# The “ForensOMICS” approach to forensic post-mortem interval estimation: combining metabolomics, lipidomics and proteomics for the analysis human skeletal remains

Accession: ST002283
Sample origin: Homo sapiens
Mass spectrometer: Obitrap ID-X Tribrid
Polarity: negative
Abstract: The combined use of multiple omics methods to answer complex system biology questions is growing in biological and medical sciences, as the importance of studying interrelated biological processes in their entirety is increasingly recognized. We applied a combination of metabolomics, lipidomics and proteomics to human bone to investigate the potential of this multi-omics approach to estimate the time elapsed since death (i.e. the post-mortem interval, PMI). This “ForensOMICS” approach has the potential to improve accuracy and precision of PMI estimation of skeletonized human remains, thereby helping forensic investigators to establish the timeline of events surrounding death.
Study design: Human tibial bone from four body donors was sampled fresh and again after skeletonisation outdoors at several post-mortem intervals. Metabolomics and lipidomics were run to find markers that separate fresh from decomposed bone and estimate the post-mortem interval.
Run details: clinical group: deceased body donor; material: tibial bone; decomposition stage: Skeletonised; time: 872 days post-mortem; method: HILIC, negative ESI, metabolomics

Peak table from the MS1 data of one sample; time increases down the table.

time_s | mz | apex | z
122 | 939.720 | 1.7e5 | -
122 | 670.508 | 1.2e5 | -
122 | 709.561 | 8.4e4 | -
122 | 451.358 | 5.9e4 | -
123 | 714.530 | 2.9e5 | -
123 | 913.676 | 1.4e5 | -
123 | 771.530 | 1.3e5 | -
123 | 478.352 | 9.1e4 | -
123 | 615.009 | 3.4e5 | -
124 | 425.256 | 3.4e5 | 1
124 | 450.357 | 2.9e5 | -
124 | 595.394 | 2.6e5 | -
124 | 626.497 | 2.6e5 | -
124 | 927.689 | 2.4e5 | 1
124 | 945.697 | 2.1e5 | -
124 | 930.707 | 2.1e5 | -
124 | 641.481 | 1.8e5 | -
124 | 672.522 | 1.8e5 | -
124 | 449.338 | 1.7e5 | -
124 | 383.278 | 1.7e5 | -
124 | 690.530 | 1.6e5 | -
124 | 651.505 | 1.5e5 | -
124 | 399.310 | 1.5e5 | -
124 | 371.258 | 1.4e5 | -
124 | 680.544 | 1.4e5 | -
124 | 655.550 | 1.3e5 | -
124 | 597.000 | 1.1e5 | -
124 | 593.404 | 1.1e5 | -
124 | 1009.723 | 9.9e4 | -
124 | 724.545 | 9.3e4 | -
124 | 435.309 | 9.2e4 | -
124 | 696.582 | 9.1e4 | -
124 | 722.529 | 8.5e4 | -
124 | 692.441 | 8.1e4 | -
124 | 523.362 | 6.4e4 | -
124 | 675.443 | 3.2e5 | 1
124 | 466.298 | 2.6e5 | 1
124 | 469.282 | 2.6e5 | -
124 | 353.214 | 2.3e5 | -
124 | 381.245 | 2.2e5 | -
124 | 382.331 | 2.1e5 | -
124 | 608.485 | 1.7e5 | -
124 | 513.308 | 1.3e5 | -
124 | 674.534 | 1.2e5 | -
124 | 692.544 | 1.1e5 | -
124 | 594.438 | 9.6e4 | -
124 | 414.320 | 9.2e4 | -
124 | 395.290 | 8.8e4 | -
124 | 628.519 | 7.6e4 | -
124 | 552.393 | 7.3e4 | -
125 | 679.569 | 2.2e5 | -
125 | 673.429 | 1.3e5 | -
125 | 409.306 | 1.3e5 | -
125 | 695.581 | 1.0e5 | -
126 | 683.477 | 3.2e5 | 1
126 | 757.480 | 3.1e5 | -
126 | 397.234 | 2.4e5 | -
126 | 705.466 | 2.4e5 | -
126 | 428.306 | 2.2e5 | -
126 | 640.549 | 2.2e5 | -
126 | 960.730 | 1.5e5 | -
126 | 358.258 | 1.3e5 | -
126 | 377.234 | 1.1e5 | -
126 | 421.242 | 1.0e5 | -
126 | 1005.722 | 7.8e4 | -
126 | 445.148 | 7.4e4 | -
126 | 382.295 | 2.4e5 | -
126 | 611.524 | 1.1e5 | -
126 | 386.289 | 1.0e5 | -
126 | 1079.726 | 8.1e4 | -
127 | 664.550 | 1.3e5 | -
127 | 433.293 | 1.0e5 | -
127 | 1011.739 | 3.3e5 | 1
127 | 603.695 | 2.5e5 | -
127 | 959.727 | 2.1e5 | -
127 | 391.142 | 2.0e5 | -
127 | 649.533 | 1.7e5 | -
127 | 608.289 | 1.7e5 | -
127 | 570.451 | 1.3e5 | -
127 | 612.519 | 1.3e5 | -
127 | 748.545 | 1.1e5 | -
127 | 1066.993 | 1.0e5 | -
127 | 682.596 | 1.0e5 | -
127 | 596.388 | 9.9e4 | -
127 | 440.344 | 8.1e4 | -
127 | 410.298 | 7.9e4 | -
128 | 423.321 | 3.1e5 | -
128 | 435.321 | 2.9e5 | -
128 | 429.215 | 2.7e5 | -
128 | 409.255 | 2.1e5 | -
128 | 937.737 | 1.9e5 | 1
128 | 659.526 | 1.3e5 | -
128 | 436.341 | 1.0e5 | -
128 | 406.258 | 9.2e4 | -
128 | 903.689 | 9.1e4 | -
128 | 596.461 | 8.9e4 | -
128 | 749.591 | 8.9e4 | -
128 | 532.399 | 8.2e4 | -
128 | 479.282 | 7.8e4 | -
128 | 1000.708 | 6.6e4 | -
